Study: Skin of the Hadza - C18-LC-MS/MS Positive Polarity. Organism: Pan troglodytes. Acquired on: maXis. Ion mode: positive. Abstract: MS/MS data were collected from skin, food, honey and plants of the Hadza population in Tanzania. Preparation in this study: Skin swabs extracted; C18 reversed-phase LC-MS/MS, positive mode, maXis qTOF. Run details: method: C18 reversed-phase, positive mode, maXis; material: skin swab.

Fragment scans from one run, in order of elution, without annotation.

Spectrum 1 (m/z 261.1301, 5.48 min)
strong (>30%): 261.131
medium (5-30%): 96.084 96.097 97.090 125.029 138.087 188.972 189.979 220.051 222.049

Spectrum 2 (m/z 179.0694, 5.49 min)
strong (>30%): 105.066 137.917 139.040 139.998 149.061 161.061 179.070
medium (5-30%): 134.070 160.947

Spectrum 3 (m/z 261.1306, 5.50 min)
strong (>30%): 261.130
medium (5-30%): 128.067 132.986 161.945 162.095 179.991 201.085 240.003 243.130 256.984

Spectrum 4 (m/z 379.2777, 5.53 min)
strong (>30%): 105.032 153.061 159.081 160.988 186.108 266.206 267.154 318.239 338.923 355.195

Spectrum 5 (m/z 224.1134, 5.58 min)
strong (>30%): 112.002 125.083 161.061 176.939 180.974 183.082 185.040 206.200 207.149 212.135

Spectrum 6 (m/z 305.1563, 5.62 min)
strong (>30%): 305.160
medium (5-30%): 124.160 153.007 188.923 192.143 199.161 217.072 222.896 229.085 302.988

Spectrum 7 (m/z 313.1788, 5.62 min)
strong (>30%): 107.974 149.062 153.091 177.014 178.081 194.861 251.232 254.153 295.228 310.937

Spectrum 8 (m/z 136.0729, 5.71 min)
strong (>30%): 136.072
medium (5-30%): 76.930 98.987

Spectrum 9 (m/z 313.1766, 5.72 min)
strong (>30%): 101.074 141.056 142.029 172.091 214.102 254.983 258.209 267.928 289.145 311.307

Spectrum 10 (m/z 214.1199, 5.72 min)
strong (>30%): 84.959 102.070 113.061 117.092 125.996 136.076 138.972 172.984 204.098 214.118

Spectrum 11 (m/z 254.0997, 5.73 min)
strong (>30%): 87.047 133.088 172.096 254.099
medium (5-30%): 152.973 166.040 169.985 193.089 194.081 229.995

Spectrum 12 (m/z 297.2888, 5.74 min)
strong (>30%): 197.096 250.899 253.225 297.288
medium (5-30%): 178.931 185.046 186.923 201.023 257.243 275.262

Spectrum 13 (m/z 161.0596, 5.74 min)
strong (>30%): 101.950 113.964 115.987 125.979 133.062 133.974 143.999 144.080 147.044 161.063

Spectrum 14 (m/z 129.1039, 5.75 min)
strong (>30%): 97.968 129.103

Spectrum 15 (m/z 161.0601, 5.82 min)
strong (>30%): 161.059
medium (5-30%): 98.988 125.984 139.047 144.000 148.063 149.051 150.082

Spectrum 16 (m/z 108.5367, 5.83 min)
strong (>30%): 98.511 106.525
medium (5-30%): 96.010

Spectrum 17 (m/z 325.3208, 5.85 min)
strong (>30%): 190.970 210.153 211.195 227.214 235.140 264.151 270.051 283.168 323.314 325.324

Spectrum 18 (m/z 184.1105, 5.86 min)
strong (>30%): 161.966 184.110
medium (5-30%): 105.035 107.087 117.978 151.051 159.969 160.988 169.092 177.983

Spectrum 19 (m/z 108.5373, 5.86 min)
strong (>30%): 87.003 97.031 98.013
medium (5-30%): 87.117

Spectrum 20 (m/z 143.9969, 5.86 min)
strong (>30%): 84.960 84.985 109.036 109.107 116.027 121.965 122.019 125.989 127.045 143.996

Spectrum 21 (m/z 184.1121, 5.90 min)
strong (>30%): 100.994 141.960 162.008 184.112
medium (5-30%): 75.936 124.032 153.056 156.140 167.071 169.087

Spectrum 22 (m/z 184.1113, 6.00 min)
strong (>30%): 97.972 101.895 125.983 184.112
medium (5-30%): 97.039 99.117 124.039 143.995 169.089 179.983

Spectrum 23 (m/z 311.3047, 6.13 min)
strong (>30%): 311.303
medium (5-30%): 92.060 97.100 133.004 146.049 175.956 193.248 251.146 282.936 297.184

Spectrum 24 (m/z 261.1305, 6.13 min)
strong (>30%): 261.130
medium (5-30%): 83.026 113.061 119.053 159.008 184.106 186.110 220.007 235.008 239.015

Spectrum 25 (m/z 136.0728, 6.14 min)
strong (>30%): 136.075
medium (5-30%): 97.988 119.957 126.038 133.057

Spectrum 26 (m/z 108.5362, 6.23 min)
strong (>30%): 97.027 98.516 108.536

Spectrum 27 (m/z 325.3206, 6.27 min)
strong (>30%): 325.321
medium (5-30%): 83.085 97.100 100.111 118.094 224.173 233.156 239.021 267.258 304.110

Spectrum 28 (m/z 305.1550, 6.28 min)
strong (>30%): 238.078 303.136 305.159
medium (5-30%): 111.064 125.034 196.061 220.928 246.118 290.139 292.160

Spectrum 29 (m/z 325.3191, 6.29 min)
strong (>30%): 325.320
medium (5-30%): 97.098 113.133 127.089 129.103 161.970 261.909 274.301 282.091 289.938

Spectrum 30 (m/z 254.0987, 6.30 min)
strong (>30%): 172.099 175.124 226.076 229.988 254.103
medium (5-30%): 87.040 117.993 196.083 204.024 239.145

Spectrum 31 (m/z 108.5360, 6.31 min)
strong (>30%): 87.001 97.512

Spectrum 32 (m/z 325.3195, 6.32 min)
strong (>30%): 125.131 282.322 325.322
medium (5-30%): 81.032 111.118 212.873 239.178 285.278 303.233 323.313

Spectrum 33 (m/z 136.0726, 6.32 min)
strong (>30%): 136.072
medium (5-30%): 94.064 124.547

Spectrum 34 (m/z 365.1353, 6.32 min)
strong (>30%): 125.138 191.068 365.133
medium (5-30%): 195.994 239.076 259.171 294.114 349.258 363.185 363.253

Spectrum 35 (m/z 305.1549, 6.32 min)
strong (>30%): 305.156
medium (5-30%): 85.069 199.157 213.018 244.113 247.208 256.904 266.115 303.174 303.219

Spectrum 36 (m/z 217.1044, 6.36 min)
strong (>30%): 217.104
medium (5-30%): 153.987 158.057 158.986 170.047 172.945 191.022 194.999 197.981 199.132

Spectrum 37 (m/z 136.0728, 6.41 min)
strong (>30%): 136.072
medium (5-30%): 133.919

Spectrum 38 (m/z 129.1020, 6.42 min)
strong (>30%): 129.100
medium (5-30%): 87.055 115.999

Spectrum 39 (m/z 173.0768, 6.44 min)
strong (>30%): 114.092 131.072 149.948 150.011 173.079
medium (5-30%): 88.047 95.067 112.116 128.044 133.930

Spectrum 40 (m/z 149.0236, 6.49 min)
strong (>30%): 149.023
medium (5-30%): 121.038

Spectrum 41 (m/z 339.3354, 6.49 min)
strong (>30%): 277.201 301.149 339.336
medium (5-30%): 175.119 203.120 220.176 241.070 250.876 252.965 322.308

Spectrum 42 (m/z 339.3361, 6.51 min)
strong (>30%): 301.138 339.335
medium (5-30%): 111.059 136.000 150.060 164.927 213.199 261.954 268.228 280.105

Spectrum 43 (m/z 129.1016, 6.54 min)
strong (>30%): 88.006 129.104

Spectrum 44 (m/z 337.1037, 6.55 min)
strong (>30%): 335.158 337.105
medium (5-30%): 99.119 203.993 208.097 219.177 241.054 262.115 279.184 312.144

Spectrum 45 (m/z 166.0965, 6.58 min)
strong (>30%): 124.086 125.087 166.096
medium (5-30%): 84.959 102.966 125.069 125.980 150.053

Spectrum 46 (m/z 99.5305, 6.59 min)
strong (>30%): 78.002 79.016 87.003 88.022 97.029

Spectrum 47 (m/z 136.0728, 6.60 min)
strong (>30%): 118.001 136.073

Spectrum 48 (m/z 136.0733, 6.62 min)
strong (>30%): 136.071
medium (5-30%): 93.012 94.064 116.930 117.958

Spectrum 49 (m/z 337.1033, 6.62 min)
strong (>30%): 337.104
medium (5-30%): 151.099 152.970 212.201 267.216 272.096 286.876 296.324 303.181 312.101

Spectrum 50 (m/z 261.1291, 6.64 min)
strong (>30%): 261.130
medium (5-30%): 116.003 156.989 180.020 184.097 186.110 188.139 189.108 221.120 245.108

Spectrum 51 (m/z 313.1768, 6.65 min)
strong (>30%): 114.090 136.074 149.061 153.088 161.106 194.863 213.097 254.992 287.085 311.311

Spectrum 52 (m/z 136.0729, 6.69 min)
strong (>30%): 136.073
medium (5-30%): 98.976

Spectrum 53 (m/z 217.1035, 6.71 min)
strong (>30%): 217.104
medium (5-30%): 135.932 153.935 158.152 165.087 178.805 199.143
weak (<5%): 79.021 192.974

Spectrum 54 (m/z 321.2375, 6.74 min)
strong (>30%): 321.240
medium (5-30%): 119.086 125.029 128.152 261.108 273.150 289.058 319.136 319.179 319.282

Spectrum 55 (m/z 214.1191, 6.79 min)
strong (>30%): 136.069 171.093 171.113 174.961 196.085 214.118
medium (5-30%): 144.004 203.241

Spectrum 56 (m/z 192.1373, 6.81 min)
strong (>30%): 192.137
medium (5-30%): 97.991 100.075 109.065 119.049 120.052 130.090 131.067 151.980 171.207

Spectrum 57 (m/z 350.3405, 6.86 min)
strong (>30%): 350.344
medium (5-30%): 147.118 175.145 177.109 222.059 230.106 238.189 304.257 306.062 321.324

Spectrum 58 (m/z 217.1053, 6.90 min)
strong (>30%): 172.088 204.061 217.103
medium (5-30%): 153.933 161.094 174.961

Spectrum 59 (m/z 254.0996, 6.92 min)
strong (>30%): 172.097 239.155 254.101
medium (5-30%): 95.089 143.104 173.100 181.086 194.101 198.132 237.146

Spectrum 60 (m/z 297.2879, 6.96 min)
strong (>30%): 83.084 109.099 109.117 124.084 133.101 149.134 221.229 259.140 263.239 285.115

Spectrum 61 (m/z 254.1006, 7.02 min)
strong (>30%): 172.099 244.145 254.101
medium (5-30%): 87.041 116.974 149.139 209.163 237.132 237.224 239.142

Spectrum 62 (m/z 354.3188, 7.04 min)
strong (>30%): 99.064 129.102 145.109 290.305 294.320 304.059 313.287 331.304 349.314 354.314

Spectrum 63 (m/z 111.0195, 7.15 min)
strong (>30%): 88.004 97.028 106.018

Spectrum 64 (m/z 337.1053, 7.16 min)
strong (>30%): 337.101
medium (5-30%): 85.065 89.061 112.110 172.096 191.107 319.287 320.296 335.172 335.302

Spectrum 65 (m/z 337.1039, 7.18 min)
strong (>30%): 337.106
medium (5-30%): 235.027 238.174 303.244 310.309 314.213 319.291 321.244 333.873 335.163

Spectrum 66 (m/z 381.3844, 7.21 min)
strong (>30%): 196.167 323.164 381.383
medium (5-30%): 95.069 109.097 222.139 281.164 328.061 329.716 379.264

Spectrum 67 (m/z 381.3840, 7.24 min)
strong (>30%): 177.032 236.049 269.095 362.342 363.346 379.195 381.385
medium (5-30%): 164.929 239.089 312.843

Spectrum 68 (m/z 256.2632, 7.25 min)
strong (>30%): 256.264
medium (5-30%): 81.068 85.107 87.044 139.111 193.014 214.117 220.202 221.000 239.142

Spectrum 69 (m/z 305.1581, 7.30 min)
strong (>30%): 305.156
medium (5-30%): 82.990 220.064 238.076 238.119 240.049 264.270 276.100 287.230 303.254

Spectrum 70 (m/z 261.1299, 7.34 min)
strong (>30%): 261.130
medium (5-30%): 80.947 119.060 143.990 167.040 201.164 203.117 216.951 239.117 259.281

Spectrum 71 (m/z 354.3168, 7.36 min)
strong (>30%): 313.293 331.302 338.341 354.318
medium (5-30%): 143.090 147.087 297.259 314.290 332.302 349.316

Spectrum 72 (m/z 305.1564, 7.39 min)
strong (>30%): 305.154
medium (5-30%): 97.124 163.905 169.040 192.156 213.248 220.071 238.073 260.711 303.142

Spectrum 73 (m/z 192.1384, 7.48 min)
strong (>30%): 119.049 192.136
medium (5-30%): 100.079 132.959 150.109 172.950 174.063 174.111

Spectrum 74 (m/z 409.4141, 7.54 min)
strong (>30%): 170.151 181.202 282.276 321.330 346.292 376.321 391.339 392.344 393.353 409.413

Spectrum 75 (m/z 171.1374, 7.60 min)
strong (>30%): 171.136
medium (5-30%): 124.952 131.948 152.941

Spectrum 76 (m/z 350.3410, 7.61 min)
strong (>30%): 350.342
medium (5-30%): 145.066 163.145 208.166 228.132 266.755 278.281 302.712 305.239 320.991

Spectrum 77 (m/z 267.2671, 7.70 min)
strong (>30%): 85.103 95.085 101.062 121.119 123.116 152.150 173.097 221.222 250.260 267.265

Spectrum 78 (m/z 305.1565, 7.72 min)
strong (>30%): 289.273 305.156
medium (5-30%): 80.947 107.966 165.981 189.125 235.140 249.135 257.897 303.130

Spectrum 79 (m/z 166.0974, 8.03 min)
strong (>30%): 124.086 166.096
medium (5-30%): 97.092 107.067 124.044 125.076 125.093 142.966 148.091

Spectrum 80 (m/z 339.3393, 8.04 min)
strong (>30%): 109.097 111.116 150.102 169.203 171.169 227.223 237.221 299.114 337.106 339.338

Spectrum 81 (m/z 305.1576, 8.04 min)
strong (>30%): 305.156
medium (5-30%): 107.092 159.004 171.135 220.072 232.125 244.114 248.081 257.986 275.921

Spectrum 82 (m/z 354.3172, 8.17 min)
strong (>30%): 86.049 99.062 313.289 331.300 332.308 333.305 354.318
medium (5-30%): 102.038 233.202 295.285

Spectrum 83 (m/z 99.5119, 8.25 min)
strong (>30%): 92.750 99.510

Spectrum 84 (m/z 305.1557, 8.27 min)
strong (>30%): 305.156
medium (5-30%): 217.267 245.130 258.120 259.249 300.708 303.150

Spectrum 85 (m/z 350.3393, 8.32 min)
strong (>30%): 350.342
medium (5-30%): 123.116 141.127 158.963 177.169 181.134 208.120 227.196 305.081 321.313

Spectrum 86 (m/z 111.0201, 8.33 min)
strong (>30%): 88.002 97.006

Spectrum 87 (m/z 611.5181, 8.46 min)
strong (>30%): 611.523
medium (5-30%): 265.162 284.269 308.305 312.301 315.284 365.344 406.291 541.255 609.439

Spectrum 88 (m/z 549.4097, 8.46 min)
strong (>30%): 298.347 549.415
medium (5-30%): 133.085 155.146 228.195 264.131 355.283 356.277 547.303 547.829

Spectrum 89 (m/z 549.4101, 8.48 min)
strong (>30%): 549.413
medium (5-30%): 182.056 232.125 268.866 285.292 332.305 355.285 373.718 516.276 537.487

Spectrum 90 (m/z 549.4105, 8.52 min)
strong (>30%): 549.407
medium (5-30%): 117.960 176.923 199.177 247.934 310.288 323.195 355.282 383.310 547.368

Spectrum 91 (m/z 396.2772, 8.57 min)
strong (>30%): 191.017 193.011 249.049 270.139 291.094 347.149 351.240 351.344 365.157 378.336

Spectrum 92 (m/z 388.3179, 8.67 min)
strong (>30%): 342.317 388.314
medium (5-30%): 149.022 164.144 204.092 237.088 320.253 325.092 331.874 386.305

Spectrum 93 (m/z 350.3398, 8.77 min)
strong (>30%): 350.342
medium (5-30%): 123.109 137.133 157.061 180.923 206.182 207.105 224.084 306.329 309.280

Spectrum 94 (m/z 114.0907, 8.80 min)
strong (>30%): 114.092
weak (<5%): 113.738 114.192 114.231 114.352

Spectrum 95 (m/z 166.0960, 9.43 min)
strong (>30%): 124.087 166.099
medium (5-30%): 80.945 124.055 127.864 153.861

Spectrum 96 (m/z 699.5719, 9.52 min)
strong (>30%): 97.102 157.129 193.141 331.209 389.248 460.363 505.338 692.538 697.504 699.578

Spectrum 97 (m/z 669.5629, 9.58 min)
strong (>30%): 669.565
medium (5-30%): 244.848 343.235 389.263 466.145 506.329 665.494
weak (<5%): 285.159 463.791 662.574

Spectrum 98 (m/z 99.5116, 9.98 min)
strong (>30%): 88.003 88.023 97.009 97.027
medium (5-30%): 74.937 77.998 79.017 87.006 89.002 98.006

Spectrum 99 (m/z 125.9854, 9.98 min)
strong (>30%): 84.959
medium (5-30%): 85.964 97.865 97.989 102.969 111.993 115.967 116.971 120.983 124.008

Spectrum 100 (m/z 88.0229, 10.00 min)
strong (>30%): 78.000 79.015 83.999 84.992 86.004 88.020
medium (5-30%): 74.939

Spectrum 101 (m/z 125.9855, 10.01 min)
strong (>30%): 84.959
medium (5-30%): 85.960 102.970 108.963 114.020 125.987
